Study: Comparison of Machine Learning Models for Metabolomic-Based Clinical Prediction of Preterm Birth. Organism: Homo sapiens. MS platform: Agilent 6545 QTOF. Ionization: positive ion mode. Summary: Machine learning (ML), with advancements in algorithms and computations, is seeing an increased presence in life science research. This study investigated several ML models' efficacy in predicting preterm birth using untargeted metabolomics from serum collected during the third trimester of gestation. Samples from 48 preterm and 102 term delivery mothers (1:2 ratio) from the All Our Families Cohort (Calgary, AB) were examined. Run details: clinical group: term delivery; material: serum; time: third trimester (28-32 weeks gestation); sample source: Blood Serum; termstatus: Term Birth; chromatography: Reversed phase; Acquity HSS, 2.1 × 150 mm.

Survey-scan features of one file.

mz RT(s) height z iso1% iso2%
158.962 72 1.1e3 - - -
149.046 73 9.2e2 - - -
61.007 73 4.1e2 - - -
249.094 73 8.8e2 - - -
289.019 73 4.6e2 - - -
141.031 73 4.4e2 - - -
156.063 73 1.4e3 - - -
196.042 73 6.4e2 - - -
391.075 73 5.3e2 - - -
200.055 73 5.1e2 - - -
126.025 73 4.8e2 - - -
284.169 73 3.9e2 - - -
230.064 74 1.5e3 - - -
299.029 74 1.3e3 - - -
214.141 74 9.2e2 - - -
167.090 74 6.1e2 - - -
315.001 74 5.9e2 - - -
307.097 74 5.3e2 - - -
174.991 74 2.1e3 - - -
186.112 74 2.0e3 - - -
218.102 74 2.0e3 - - -
337.145 74 1.8e3 - - -
247.078 74 1.8e3 1 25 -
302.119 74 1.6e3 - - -
215.139 74 1.5e3 - - -
128.070 74 1.4e3 - - -
204.063 74 1.2e3 - - -
263.109 74 1.0e3 - - -
126.053 74 1.0e3 - - -
203.138 74 8.9e2 - - -
277.088 74 8.0e2 - - -
275.073 74 7.5e2 - - -
162.076 74 7.4e2 - - -
267.058 74 7.3e2 - - -
287.650 74 7.2e2 - - -
126.065 74 7.1e2 - - -
324.127 74 7.0e2 - - -
256.078 74 6.9e2 - - -
179.081 74 5.7e2 - - -
170.092 74 5.2e2 - - -
251.043 74 5.0e2 - - -
226.045 74 5.0e2 - - -
160.061 74 4.8e2 - - -
204.086 74 4.7e2 - - -
235.048 74 4.7e2 - - -
228.047 74 4.6e2 - - -
206.101 74 4.6e2 - - -
221.063 74 4.4e2 - - -
304.136 74 4.3e2 - - -
98.096 74 4.2e2 - - -
269.112 74 3.8e2 - - -
285.179 74 3.8e2 - - -
205.068 74 2.4e3 - - -
311.195 74 2.4e3 1 23 -
148.097 74 2.3e3 - - -
224.127 74 2.1e3 - - -
154.085 74 1.8e3 - - -
104.053 74 1.6e3 - - -
269.086 74 1.5e3 - - -
298.176 74 1.5e3 - - -
344.132 74 1.4e3 - - -
204.123 74 1.4e3 - - -
318.079 74 1.4e3 - - -
116.106 74 1.4e3 - - -
146.117 74 1.3e3 - - -
381.135 74 1.1e3 - - -
143.117 74 1.1e3 - - -
234.096 74 1.1e3 - - -
308.132 74 1.1e3 - - -
139.075 74 1.1e3 - - -
299.195 74 1.1e3 - - -
246.099 74 1.0e3 - - -
210.111 74 1.0e3 - - -
307.185 74 1.0e3 - - -
190.143 74 1.0e3 - - -
84.044 74 9.7e2 - - -
113.033 74 9.7e2 - - -
242.138 74 9.4e2 - - -
234.132 74 8.9e2 - - -
172.040 74 8.8e2 - - -
240.083 74 8.5e2 - - -
259.127 74 8.4e2 - - -
228.122 74 8.2e2 - - -
269.184 74 8.0e2 - - -
172.133 74 7.9e2 - - -
248.112 74 7.9e2 - - -
216.093 74 7.9e2 - - -
244.124 74 7.8e2 - - -
174.079 74 7.5e2 - - -
170.117 74 7.3e2 - - -
172.096 74 7.2e2 - - -
104.070 74 7.2e2 - - -
176.127 74 7.1e2 - - -
293.170 74 7.0e2 - - -
328.221 74 7.0e2 - - -
201.123 74 7.0e2 - - -
290.090 74 7.0e2 - - -
132.065 74 6.7e2 - - -
260.043 74 5.9e2 - - -
326.122 74 5.7e2 - - -
267.169 74 5.5e2 - - -
233.981 74 5.5e2 - - -
282.118 74 5.4e2 - - -
122.096 74 5.2e2 - - -
252.987 74 5.1e2 - - -
124.044 74 5.0e2 - - -
227.103 74 5.0e2 - - -
96.044 74 4.9e2 - - -
326.242 74 4.9e2 - - -
357.165 74 4.9e2 - - -
288.149 74 4.8e2 - - -
247.129 74 4.8e2 - - -
175.118 74 4.8e2 - - -
110.011 74 4.7e2 - - -
157.097 74 4.4e2 - - -
253.117 74 4.4e2 - - -
206.066 74 4.1e2 - - -
179.117 74 4.0e2 - - -
256.118 74 3.9e2 - - -
142.086 74 3.9e2 - - -
292.137 74 3.9e2 - - -
155.082 74 3.8e2 - - -
143.081 74 3.8e2 - - -
91.054 75 2.7e3 - - -
95.049 75 2.4e3 - - -
176.091 75 2.2e3 - - -
184.057 75 2.1e3 - - -
260.112 75 1.9e3 - - -
124.086 75 1.9e3 - - -
316.135 75 1.9e3 - - -
196.096 75 1.7e3 - - -
110.059 75 1.7e3 - - -
89.070 75 1.7e3 - - -
215.175 75 1.6e3 - - -
232.117 75 1.6e3 - - -
186.148 75 1.5e3 - - -
153.040 75 1.5e3 - - -
158.117 75 1.4e3 - - -
143.032 75 1.3e3 - - -
284.099 75 1.3e3 - - -
240.122 75 1.3e3 - - -
152.031 75 1.3e3 - - -
312.110 75 1.2e3 - - -
171.149 75 1.1e3 - - -
214.107 75 1.1e3 - - -
258.107 75 1.1e3 - - -
305.083 75 1.1e3 - - -
226.107 75 1.0e3 - - -
147.075 75 1.0e3 - - -
206.138 75 1.0e3 - - -
191.021 75 9.4e2 - - -
318.151 75 9.2e2 - - -
318.117 75 8.7e2 - - -
245.063 75 8.1e2 - - -
185.042 75 7.9e2 - - -
171.113 75 7.8e2 - - -
152.107 75 7.3e2 - - -
227.139 75 7.3e2 - - -
222.133 75 7.1e2 - - -
110.070 75 7.0e2 - - -
144.065 75 6.9e2 - - -
230.110 75 6.8e2 - - -
281.184 75 6.7e2 - - -
258.132 75 6.7e2 - - -
184.107 75 6.6e2 - - -
200.127 75 6.6e2 - - -
216.122 75 6.6e2 - - -
170.080 75 6.6e2 - - -
315.189 75 6.5e2 - - -
211.068 75 6.5e2 - - -
168.101 75 6.2e2 - - -
218.138 75 6.1e2 - - -
216.049 75 6.1e2 - - -
148.039 75 6.0e2 - - -
221.094 75 5.9e2 - - -
141.066 75 5.8e2 - - -
103.994 75 5.6e2 - - -
400.215 75 5.5e2 - - -
286.089 75 5.5e2 - - -
111.053 75 5.3e2 - - -
270.093 75 5.1e2 - - -
251.174 75 4.8e2 - - -
223.106 75 4.5e2 - - -
248.148 75 4.3e2 - - -
103.054 75 4.3e2 - - -
295.200 75 4.2e2 - - -
310.221 75 4.2e2 - - -
211.108 75 4.0e2 - - -
152.003 75 3.9e2 - - -
138.091 75 2.2e3 - - -
152.069 75 1.3e3 - - -
100.075 75 1.0e3 - - -
114.055 75 9.1e2 - - -
190.052 75 8.8e2 - - -
119.036 75 8.8e2 - - -
319.098 75 8.3e2 - - -
140.032 75 6.6e2 - - -
243.137 75 6.3e2 - - -
212.127 75 5.9e2 - - -
297.013 75 5.4e2 - - -
149.011 75 5.2e2 - - -
176.549 75 5.0e2 - - -
195.073 75 4.9e2 - - -
185.090 75 4.9e2 - - -
191.139 75 4.6e2 - - -
115.075 75 4.5e2 - - -
270.135 75 4.4e2 - - -
241.121 75 4.1e2 - - -
268.960 75 4.0e2 - - -
159.112 75 4.0e2 - - -
257.113 75 3.8e2 - - -
232.152 75 3.8e2 - - -
244.079 75 1.6e3 - - -
365.140 75 1.4e3 - - -
209.089 75 1.2e3 - - -
242.100 75 1.2e3 - - -
236.999 75 1.1e3 - - -
258.094 75 7.0e2 - - -
303.030 75 6.3e2 - - -
254.100 75 6.3e2 - - -
98.059 75 6.1e2 - - -
246.133 75 6.0e2 - - -
290.120 75 5.8e2 - - -
108.080 75 4.3e2 - - -
287.073 75 4.2e2 - - -
274.091 75 3.8e2 - - -
275.109 76 2.7e3 - - -
168.063 76 2.0e3 - - -
201.073 76 1.7e3 - - -
233.099 76 1.4e3 - - -
327.190 76 1.3e3 - - -
172.060 76 1.0e3 - - -
225.123 76 9.8e2 - - -
164.106 76 7.9e2 - - -
130.526 76 5.8e2 - - -
161.029 76 5.6e2 - - -
323.028 76 5.3e2 - - -
85.510 76 4.2e2 - - -
333.114 76 4.0e2 - - -
162.017 76 1.0e3 - - -
176.030 76 9.5e2 - - -
226.068 76 9.3e2 - - -
124.508 76 7.2e2 - - -
303.104 76 6.8e2 - - -
235.997 76 5.8e2 - - -
186.074 76 2.0e3 - - -
110.975 76 8.3e2 - - -
289.019 76 3.8e2 - - -
215.089 77 1.7e3 - - -
259.078 77 1.3e3 - - -
273.093 77 9.6e2 - - -
313.080 77 7.7e2 - - -
210.073 77 6.8e2 - - -
260.079 77 4.1e2 - - -
170.012 77 1.3e3 - - -
240.999 77 6.9e2 - - -
241.068 77 5.2e2 - - -
207.044 77 3.9e2 - - -
145.021 77 4.5e2 - - -
212.089 78 1.8e3 - - -
200.060 78 5.8e2 - - -
333.044 78 5.5e2 - - -
111.020 78 5.4e2 - - -
311.066 78 4.4e2 - - -
107.523 78 4.0e2 - - -
219.017 78 1.0e3 - - -
117.054 78 7.5e2 - - -
167.079 78 7.1e2 - - -
314.120 78 4.1e2 - - -
188.000 78 8.4e2 - - -
238.013 79 4.5e2 - - -
203.088 79 6.3e2 - - -
259.025 79 4.3e2 - - -
250.104 80 5.4e2 - - -
244.994 81 1.4e3 - - -
114.025 81 4.6e2 - - -
176.065 81 7.6e2 - - -
201.030 82 5.7e2 - - -
208.058 82 4.0e2 - - -
90.091 83 3.8e2 - - -
163.018 83 3.9e2 - - -
269.053 84 1.3e3 - - -
249.027 84 8.0e2 - - -
162.998 84 5.4e2 - - -
131.929 85 4.6e2 - - -
215.069 85 4.3e2 - - -
153.065 85 1.3e3 - - -
163.047 85 1.1e3 - - -
114.025 85 4.1e2 - - -
234.999 86 5.0e2 - - -
337.040 86 7.1e2 - - -
85.498 87 4.3e2 - - -
94.504 87 9.4e2 - - -
235.048 87 7.0e2 - - -
66.004 88 1.7e3 - - -
193.974 88 6.2e2 - - -
86.517 88 2.4e3 - - -
182.985 88 1.6e3 - - -
189.007 88 5.4e2 - - -
72.937 88 1.6e3 - - -
98.984 88 3.8e2 - - -
97.969 89 9.5e2 - - -
327.095 89 4.4e2 - - -
191.022 89 4.2e2 - - -
149.019 89 2.1e3 - - -
142.960 89 3.9e2 - - -
170.078 90 4.0e2 - - -
286.043 91 6.1e2 - - -
86.060 91 5.4e2 - - -
88.932 91 1.0e3 - - -
152.032 92 5.1e2 - - -
128.070 92 1.4e3 - - -
191.971 92 6.9e2 - - -
140.951 92 3.8e2 - - -
178.010 93 4.2e2 - - -
171.073 93 3.9e2 - - -
109.075 93 8.4e2 - - -
160.957 94 3.9e2 - - -
200.061 94 9.1e2 - - -
193.997 94 2.1e3 - - -
159.064 95 4.5e2 - - -
90.976 95 4.4e2 - - -
241.068 95 1.4e3 - - -
242.065 95 4.5e2 - - -
87.924 95 3.8e2 - - -
181.025 97 5.0e2 - - -
204.123 97 5.7e2 - - -
183.063 97 4.7e2 - - -
154.047 98 5.1e2 - - -
189.006 98 4.6e2 - - -
261.094 98 9.8e2 - - -
245.098 98 5.0e2 - - -
136.526 98 4.8e2 - - -
275.109 99 1.8e3 - - -
185.078 99 1.3e3 - - -
237.034 99 1.1e3 - - -
162.036 99 1.1e3 - - -
210.074 99 4.3e2 - - -
146.118 99 4.2e2 - - -
185.042 99 4.1e2 - - -
231.017 99 3.8e2 - - -
175.060 99 2.2e3 - - -
149.019 99 1.4e3 - - -
168.063 99 2.1e3 - - -
259.078 99 6.4e2 - - -
179.079 99 4.4e2 - - -
171.063 100 2.1e3 - - -
323.063 100 5.8e2 - - -
203.138 100 1.2e3 - - -
212.089 100 1.1e3 - - -
216.055 100 9.6e2 - - -
116.013 100 9.2e2 - - -
165.063 100 6.0e2 - - -
303.104 100 4.7e2 - - -
129.066 100 4.6e2 - - -
213.073 100 2.5e3 - - -
215.089 100 6.0e2 - - -
88.075 101 9.7e2 - - -
184.058 102 9.5e2 - - -
98.026 102 7.8e2 - - -
69.495 103 4.5e2 - - -
168.123 104 8.0e2 - - -
189.051 104 1.0e3 - - -
219.053 104 1.0e3 - - -
107.541 104 7.6e2 - - -
252.039 105 1.1e3 - - -
141.049 105 8.7e2 - - -
89.060 105 4.8e2 - - -
133.051 105 1.2e3 - - -
87.028 105 4.7e2 - - -
170.072 106 5.8e2 - - -
155.068 106 2.3e3 - - -
293.089 106 1.6e3 - - -
97.991 106 5.6e2 - - -
124.991 106 2.1e3 - - -
303.035 106 6.7e2 - - -
115.075 106 5.1e2 - - -
166.018 106 4.9e2 - - -
262.128 106 4.5e2 - - -
293.146 106 4.3e2 - - -
189.007 107 1.7e3 - - -
184.028 107 5.0e2 - - -
201.073 107 8.9e2 - - -
169.058 108 7.5e2 - - -
67.996 108 4.0e2 - - -
167.079 108 5.4e2 - - -
176.128 109 1.0e3 - - -
255.084 109 5.0e2 - - -
170.079 109 4.6e2 - - -
147.052 109 3.8e2 - - -
210.073 110 7.0e2 - - -
223.105 110 1.3e3 - - -
122.964 111 1.0e3 - - -
154.084 111 6.5e2 - - -
167.056 111 4.0e2 - - -
152.068 111 2.3e3 - - -
235.034 111 1.4e3 - - -
103.086 111 5.4e2 - - -
125.068 112 7.2e2 - - -
99.034 112 5.0e2 - - -
